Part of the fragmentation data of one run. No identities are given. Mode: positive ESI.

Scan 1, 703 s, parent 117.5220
[76.9326=50 | 92.9479=72 | 94.9396=100]

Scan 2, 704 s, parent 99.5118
[78.9939=17 | 87.9898=11 | 88.0035=13 | 97.0090=100]

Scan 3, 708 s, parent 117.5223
[74.9387=68 | 76.9284=100 | 98.9567=70 | 104.9382=70]

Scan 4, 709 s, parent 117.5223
[74.9349=100 | 76.9326=73]

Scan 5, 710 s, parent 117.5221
[76.9310=100]

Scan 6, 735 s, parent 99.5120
[88.0051=79 | 90.5127=38 | 97.0092=100 | 98.0091=39 | 99.5130=61]

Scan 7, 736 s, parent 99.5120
[78.9996=15 | 83.0327=13 | 88.0022=12 | 96.9383=11 | 97.0088=100]

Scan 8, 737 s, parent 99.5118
[88.0008=28 | 92.9991=21 | 97.0110=50 | 99.5123=100]

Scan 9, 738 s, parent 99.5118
[78.9963=15 | 88.0050=41 | 96.0076=23 | 97.0098=100]

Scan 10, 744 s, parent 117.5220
[76.9340=100 | 92.9526=52 | 94.9420=39 | 103.9744=55]

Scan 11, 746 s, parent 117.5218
[76.9287=76 | 77.9320=68 | 85.0382=100 | 94.9399=84 | 115.9695=56]

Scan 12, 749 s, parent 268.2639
[85.0989=22 | 136.0818=8 | 215.0673=5 | 224.0745=11 | 226.1938=8 | 226.2549=9 | 243.1113=10 | 250.1753=8 | 261.9124=6 | 262.9287=12 | 268.2638=100]

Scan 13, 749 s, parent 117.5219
[74.9351=73 | 75.0526=100 | 77.9335=91 | 94.9423=100]

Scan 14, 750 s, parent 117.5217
[93.9572=100]

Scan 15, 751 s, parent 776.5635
[100.0785=5 | 117.0715=4 | 139.0794=5 | 162.9064=4 | 167.0527=5 | 173.1337=8 | 193.0502=4 | 203.0522=5 | 218.1271=5 | 261.2186=4 | 274.1563=4 | 296.1288=5 | 331.2132=4 | 333.2401=4 | 335.2498=10 | 337.2717=15 | 347.2882=4 | 360.2637=4 | 364.2891=5 | 429.2403=5 | 474.3116=4 | 496.3410=8 | 503.3830=8 | 533.6636=4 | 615.5001=30 | 616.5225=6 | 657.4891=4 | 710.2899=5 | 720.5008=4 | 726.5816=4 | 759.5524=9 | 760.5344=4 | 773.5190=5 | 774.1182=4 | 774.5430=6 | 776.5677=100]

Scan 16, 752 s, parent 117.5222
[76.9317=100 | 94.9342=50 | 109.9417=58 | 115.9617=58]

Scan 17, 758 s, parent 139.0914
[82.0367=36 | 83.0794=29 | 96.0554=29 | 98.0613=23 | 113.0752=41 | 116.9725=100 | 119.9554=26]

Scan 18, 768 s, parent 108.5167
[88.0027=35 | 98.0155=100 | 106.0111=41]

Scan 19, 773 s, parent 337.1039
[140.9764=9 | 141.9814=8 | 162.9025=10 | 198.0486=5 | 261.9072=10 | 282.2859=11 | 296.8479=5 | 326.0249=12 | 335.1886=16 | 335.3022=11 | 337.0998=100]

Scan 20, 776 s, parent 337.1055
[81.0690=10 | 89.0599=16 | 123.1213=19 | 182.9078=13 | 278.2928=11 | 288.8603=11 | 297.1524=8 | 308.8992=7 | 310.0642=5 | 318.9575=11 | 321.2452=7 | 321.3139=7 | 337.1059=100]

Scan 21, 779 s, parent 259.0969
[90.9744=100 | 115.9587=39 | 117.9598=41 | 125.0255=46 | 177.0587=57 | 189.0523=77 | 190.1232=39 | 196.0183=32 | 203.0303=50 | 213.0512=50 | 216.0393=45 | 216.1106=34 | 227.0712=41 | 228.1110=45 | 229.0409=29 | 229.0537=50 | 233.0520=66 | 234.8672=41 | 235.9053=20 | 243.0590=29 | 244.0770=36 | 245.1212=54 | 253.9045=41 | 257.2684=48]

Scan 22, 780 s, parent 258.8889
[90.9750=32 | 111.0679=68 | 143.0832=51 | 153.0598=42 | 162.0243=42 | 172.0735=34 | 189.0518=68 | 189.0826=39 | 190.0596=36 | 190.0896=42 | 193.0477=46 | 199.0521=36 | 201.0546=34 | 203.0634=29 | 205.0535=41 | 213.1205=58 | 215.8860=22 | 217.0928=32 | 219.1207=29 | 227.0664=100 | 228.0435=34 | 228.8840=29 | 229.0506=68 | 243.0786=34 | 244.9088=46 | 253.9052=34 | 257.0461=29]

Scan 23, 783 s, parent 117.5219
[75.9228=73 | 76.9308=91 | 91.9398=100]

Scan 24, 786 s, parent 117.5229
[76.9310=100 | 94.9400=96 | 98.9493=63]

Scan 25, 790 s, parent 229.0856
[80.9488=6 | 81.0376=5 | 111.0546=5 | 121.0264=5 | 121.9729=6 | 128.0710=7 | 137.9868=5 | 145.0628=5 | 145.9569=4 | 159.0479=13 | 172.0522=4 | 175.0380=22 | 176.0435=4 | 179.0556=4 | 184.8674=4 | 184.8868=8 | 186.9820=8 | 187.0389=27 | 187.0839=3 | 187.1664=2 | 201.0571=6 | 204.9968=2 | 211.0697=4 | 213.0576=13 | 214.0555=9 | 229.0877=100]

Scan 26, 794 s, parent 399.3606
[80.9478=17 | 90.9783=5 | 97.0595=5 | 107.0844=7 | 107.9603=5 | 109.0661=20 | 123.1137=7 | 159.1185=10 | 184.8829=11 | 185.1331=7 | 190.8999=23 | 191.8965=4 | 202.1659=6 | 202.8989=4 | 207.2118=6 | 209.9118=5 | 229.1432=5 | 230.9828=4 | 231.0973=6 | 232.1778=7 | 254.9803=5 | 255.2078=5 | 263.8644=14 | 273.1537=7 | 302.8248=8 | 303.1659=5 | 311.3001=6 | 313.1617=7 | 329.1952=5 | 353.8029=7 | 357.3188=7 | 381.3556=7 | 397.2937=6 | 397.3296=7 | 399.3657=100]

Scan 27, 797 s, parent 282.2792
[82.9416=9 | 83.0836=7 | 85.0238=12 | 97.1006=6 | 110.1044=9 | 125.0930=10 | 133.9695=7 | 145.0460=9 | 175.0727=7 | 185.1309=6 | 216.9221=18 | 238.8867=5 | 240.2225=7 | 240.2529=8 | 240.9856=8 | 251.9086=6 | 256.8933=9 | 256.9197=7 | 260.8584=6 | 261.8737=7 | 261.8962=16 | 282.2813=100]

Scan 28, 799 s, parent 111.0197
[88.0022=67 | 88.0862=5 | 89.0037=7 | 93.9964=13 | 97.0082=100 | 98.0089=28 | 100.0102=49 | 100.0844=7 | 100.9439=7 | 106.0138=80 | 107.0115=43 | 109.0187=34 | 111.0210=9]

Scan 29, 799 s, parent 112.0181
[78.9972=9 | 85.0410=9 | 88.0032=64 | 89.0011=31 | 97.0088=100 | 98.0057=41 | 99.0064=10 | 100.0094=14 | 105.9901=9 | 106.0143=89 | 107.0116=37 | 108.9272=6 | 109.0169=31 | 109.1400=7 | 110.0166=8 | 112.0197=16]

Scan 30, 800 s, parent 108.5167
[107.9667=100]

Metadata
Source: Citrus sinensis
Instrument: maXis 4G
Preparation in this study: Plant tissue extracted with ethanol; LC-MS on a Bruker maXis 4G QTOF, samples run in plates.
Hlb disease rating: 3
Genotype: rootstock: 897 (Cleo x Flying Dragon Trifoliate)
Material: Roots
Health: Non-Survivor
Strain: Ruby Red
Study: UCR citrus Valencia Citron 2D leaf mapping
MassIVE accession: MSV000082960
